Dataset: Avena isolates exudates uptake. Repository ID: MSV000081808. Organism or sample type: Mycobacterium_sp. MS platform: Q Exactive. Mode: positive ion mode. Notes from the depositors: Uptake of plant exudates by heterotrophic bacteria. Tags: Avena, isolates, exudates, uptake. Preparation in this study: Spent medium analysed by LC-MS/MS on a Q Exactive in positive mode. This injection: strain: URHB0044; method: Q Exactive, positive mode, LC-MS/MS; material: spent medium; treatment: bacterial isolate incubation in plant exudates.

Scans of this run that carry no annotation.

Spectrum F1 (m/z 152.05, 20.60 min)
58.066 23.0
59.074 32.3
69.006 1.3
69.024 1.2
72.998 1.4
134.061 1.8
152.048 100.0

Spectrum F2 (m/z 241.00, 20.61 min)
75.081 3.2
146.865 3.6
183.871 3.8
213.993 31.6
223.977 9.6
232.003 22.5
241.004 100.0

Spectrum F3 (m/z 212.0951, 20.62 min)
52.210 2.3
86.133 2.6
88.077 12.2
90.092 11.3
92.160 2.8
129.815 2.8
146.541 3.1
169.450 4.4
187.295 3.1
188.289 3.1
212.095 100.0

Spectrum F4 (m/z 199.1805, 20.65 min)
69.071 17.7
74.097 100.0
95.061 3.0
100.076 34.0
111.117 22.4
117.103 3.4
175.986 4.5
199.181 34.9

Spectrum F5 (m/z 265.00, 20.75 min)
223.977 29.2
241.988 100.0
256.003 22.9

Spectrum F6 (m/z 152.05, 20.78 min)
58.066 20.8
59.074 28.2
89.060 1.8
152.048 100.0

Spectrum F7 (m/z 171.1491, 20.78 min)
72.045 42.2
83.086 12.4
89.072 89.5
171.150 100.0

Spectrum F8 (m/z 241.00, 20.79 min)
50.908 9.2
60.045 10.1
64.999 11.1
77.899 10.7
93.941 11.7
110.971 10.8
122.913 10.4
213.993 100.0
223.978 15.4
232.004 51.4

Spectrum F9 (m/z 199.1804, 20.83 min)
69.071 15.0
74.097 100.0
100.077 27.5
111.117 18.5
175.985 8.8
199.181 28.8

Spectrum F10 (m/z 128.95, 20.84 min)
62.983 26.5
69.070 2.5
86.097 4.0
128.954 100.0

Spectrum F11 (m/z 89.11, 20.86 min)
70.066 60.3
71.069 8.7
72.045 53.8
72.082 100.0

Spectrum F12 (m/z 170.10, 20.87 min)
72.045 42.2
83.086 4.3
89.072 100.0
170.097 88.8

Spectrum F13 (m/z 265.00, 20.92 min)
223.977 38.0
241.988 100.0
256.003 25.9
265.004 88.0

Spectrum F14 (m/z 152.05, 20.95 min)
58.066 19.1
59.074 26.4
88.896 1.3
89.061 1.7
152.048 100.0

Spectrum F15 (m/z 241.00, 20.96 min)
54.948 10.1
60.045 13.5
135.040 13.1
170.885 13.3
213.993 100.0
223.977 57.5
232.004 81.4

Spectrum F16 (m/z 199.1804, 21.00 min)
69.071 18.7
74.097 100.0
100.076 30.3
111.117 17.9
175.986 10.0
199.181 37.3

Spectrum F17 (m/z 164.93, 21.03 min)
51.032 4.5
62.983 11.2
76.003 5.1
95.873 5.6
101.009 5.0
119.019 32.6
124.025 6.7
137.029 7.3
142.035 84.5
160.046 13.4
164.931 100.0

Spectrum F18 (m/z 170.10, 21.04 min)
65.992 3.8
72.045 45.0
83.086 15.3
89.072 100.0
170.097 78.9

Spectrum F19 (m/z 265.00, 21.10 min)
223.977 36.8
241.988 100.0
256.004 26.7
265.004 78.4

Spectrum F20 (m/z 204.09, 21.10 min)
57.071 6.0
114.055 22.3
149.024 100.0
158.081 11.6
204.087 56.4

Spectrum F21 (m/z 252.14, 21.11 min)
72.004 5.5
98.985 100.0
104.108 42.7
218.930 5.2
223.977 8.1
241.987 25.7

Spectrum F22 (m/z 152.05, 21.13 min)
58.066 19.0
59.074 23.8
67.888 1.5
89.061 2.1
152.048 100.0

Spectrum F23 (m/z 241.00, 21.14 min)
210.923 3.7
213.993 25.4
223.977 13.7
232.003 24.2
241.004 100.0

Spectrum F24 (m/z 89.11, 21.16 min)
70.066 66.5
71.069 3.4
72.045 52.4
72.082 100.0

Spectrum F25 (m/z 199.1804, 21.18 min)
69.071 22.3
74.097 100.0
100.076 30.6
111.117 17.2
175.986 4.9
199.181 39.1

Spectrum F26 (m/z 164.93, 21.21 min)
62.983 31.7
62.986 5.4
119.020 31.4
142.035 72.4
164.931 100.0

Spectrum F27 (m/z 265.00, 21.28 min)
223.977 33.9
241.988 100.0
242.013 3.3
256.004 20.6
265.004 81.6

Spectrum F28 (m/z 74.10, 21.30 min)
50.430 1.4
62.540 1.2
68.701 1.4
74.097 100.0

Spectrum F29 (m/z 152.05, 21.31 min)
58.066 21.0
59.074 29.2
65.886 1.6
152.048 100.0

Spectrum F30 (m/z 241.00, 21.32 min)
213.993 23.2
223.978 14.5
232.003 26.1
236.891 3.6
241.004 100.0

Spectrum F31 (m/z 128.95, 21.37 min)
62.983 24.6
69.071 3.3
86.097 3.4
108.947 2.2
128.954 100.0

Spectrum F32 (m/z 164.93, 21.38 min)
54.003 7.1
62.983 27.6
63.964 5.1
108.043 6.2
116.022 6.6
119.020 30.1
124.025 8.1
142.035 76.5
158.093 6.1
160.046 11.8
164.931 100.0

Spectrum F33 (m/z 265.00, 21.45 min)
196.966 3.5
223.977 42.4
241.988 100.0
256.004 26.4
265.004 88.1

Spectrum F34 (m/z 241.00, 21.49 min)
50.896 11.3
213.993 100.0
223.977 77.3
232.003 99.5

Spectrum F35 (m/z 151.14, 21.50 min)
58.066 28.1
59.074 28.8
87.100 5.2
88.107 100.0
89.110 5.3
134.112 58.9
151.139 9.0

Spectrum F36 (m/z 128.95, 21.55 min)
62.983 30.8
74.938 2.3
128.954 100.0

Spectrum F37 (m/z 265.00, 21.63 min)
223.977 33.0
241.988 100.0
256.004 27.6
265.004 85.4

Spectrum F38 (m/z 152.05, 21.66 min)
58.066 4.1
59.074 5.9
87.100 4.8
88.107 100.0
89.110 10.6
134.112 50.5
135.115 7.0
152.048 17.6

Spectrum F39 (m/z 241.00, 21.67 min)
213.992 100.0
223.978 28.5
232.003 88.0
237.990 19.4

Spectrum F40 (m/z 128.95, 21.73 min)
55.055 4.8
62.983 30.5
84.082 9.3
112.075 3.3
128.954 100.0

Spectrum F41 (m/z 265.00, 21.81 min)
223.977 32.0
241.988 100.0
242.013 3.6
256.003 21.6
265.004 88.5

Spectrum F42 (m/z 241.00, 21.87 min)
59.051 9.6
134.889 11.5
213.993 100.0
223.975 19.6
227.890 12.9
232.004 59.5

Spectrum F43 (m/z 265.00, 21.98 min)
223.978 38.1
241.988 100.0
256.004 26.1
265.004 81.7

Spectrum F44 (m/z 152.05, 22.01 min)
59.074 3.9
87.100 4.6
88.107 100.0
89.110 9.9
134.112 50.7
135.115 6.4
152.048 16.1

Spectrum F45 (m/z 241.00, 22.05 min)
204.872 4.1
213.993 34.9
223.977 14.1
232.004 24.4
241.004 100.0

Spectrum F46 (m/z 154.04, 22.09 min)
58.066 94.2
59.074 100.0
143.957 24.8

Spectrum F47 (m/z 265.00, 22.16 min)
223.977 32.8
241.988 100.0
256.004 22.2

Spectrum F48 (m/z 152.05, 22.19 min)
58.066 7.3
59.074 8.8
87.100 5.3
88.107 100.0
89.110 10.6
134.112 50.0
135.116 5.6
152.048 31.1

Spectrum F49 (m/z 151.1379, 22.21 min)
59.074 4.9
87.100 6.4
88.107 100.0
89.110 3.3
134.112 52.3
151.138 7.7

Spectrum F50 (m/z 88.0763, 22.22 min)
56.050 2.0
70.066 29.6
72.045 4.9
72.082 7.9
88.076 100.0

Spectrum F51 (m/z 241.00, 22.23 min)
53.047 2.0
199.127 2.3
213.993 26.4
220.268 2.6
223.978 6.0
232.003 16.5
241.004 100.0

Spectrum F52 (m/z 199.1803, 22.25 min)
69.071 16.4
74.097 100.0
95.061 3.3
100.076 27.4
111.117 19.3
175.986 8.9
199.181 30.9

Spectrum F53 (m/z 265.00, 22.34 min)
223.977 36.0
241.988 100.0
256.004 28.0
265.004 85.1

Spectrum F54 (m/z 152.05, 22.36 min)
58.066 14.3
59.074 18.7
87.100 5.0
88.107 100.0
89.110 7.9
134.112 50.5
135.115 6.2
152.048 66.2

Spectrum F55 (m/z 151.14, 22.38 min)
58.066 6.9
59.074 8.4
87.100 5.2
88.107 100.0
134.112 51.1
135.115 3.3
151.138 7.2

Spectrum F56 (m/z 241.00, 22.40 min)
91.062 2.6
199.095 3.5
213.993 21.2
223.977 3.3
232.004 22.9
241.004 100.0

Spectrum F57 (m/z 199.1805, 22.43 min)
69.071 19.5
74.097 100.0
100.077 30.2
111.118 19.6
175.986 10.5
199.181 28.2

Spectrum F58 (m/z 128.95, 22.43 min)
55.055 3.0
62.983 33.0
83.086 2.9
128.954 100.0

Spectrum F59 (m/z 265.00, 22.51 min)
223.977 32.0
241.988 100.0
256.004 20.7
265.004 86.2

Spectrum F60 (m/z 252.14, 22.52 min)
58.024 6.2
98.985 100.0
104.108 57.8
223.978 10.4
241.988 39.8

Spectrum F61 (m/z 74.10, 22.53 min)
53.452 1.2
74.097 100.0

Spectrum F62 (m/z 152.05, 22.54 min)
58.066 21.9
59.074 29.4
87.100 3.1
88.107 87.9
89.110 7.9
133.127 2.7
134.112 45.1
135.115 3.5
152.048 100.0

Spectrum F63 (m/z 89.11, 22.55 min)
70.066 69.1
71.069 5.0
72.045 56.9
72.082 100.0

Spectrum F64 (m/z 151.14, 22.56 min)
58.066 11.8
59.074 14.6
88.107 100.0
89.061 4.0
134.112 54.1
151.139 8.1

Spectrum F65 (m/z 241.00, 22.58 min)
213.993 22.2
223.978 10.0
232.004 11.6
241.004 100.0

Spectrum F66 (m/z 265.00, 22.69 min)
223.977 34.4
241.988 100.0
256.004 24.0
265.004 76.6

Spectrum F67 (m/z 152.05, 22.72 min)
58.066 22.4
59.074 23.9
88.107 56.1
89.110 3.6
134.112 29.5
135.115 5.8
152.048 100.0

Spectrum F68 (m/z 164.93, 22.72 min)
62.982 19.5
104.016 6.1
119.019 40.9
142.035 100.0
158.043 8.3
164.930 73.5

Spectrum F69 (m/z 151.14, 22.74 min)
58.066 14.9
59.074 23.8
87.100 7.0
88.107 100.0
134.112 51.7
151.138 4.0

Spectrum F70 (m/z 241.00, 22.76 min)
213.994 14.9
223.977 7.5
232.004 18.9
241.004 100.0

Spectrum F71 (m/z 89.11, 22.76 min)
70.066 75.2
71.069 10.0
72.045 56.5
72.082 100.0

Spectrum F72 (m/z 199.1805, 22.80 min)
69.071 15.8
74.097 100.0
100.076 29.3
111.117 18.6
157.975 3.8
175.986 5.8
199.181 31.7

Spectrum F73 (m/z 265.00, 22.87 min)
223.977 37.0
241.988 100.0
256.004 24.3

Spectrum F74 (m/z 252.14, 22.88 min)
73.879 5.0
98.985 100.0
104.108 48.9
105.901 6.1
223.978 8.0
241.988 41.4
252.144 59.4
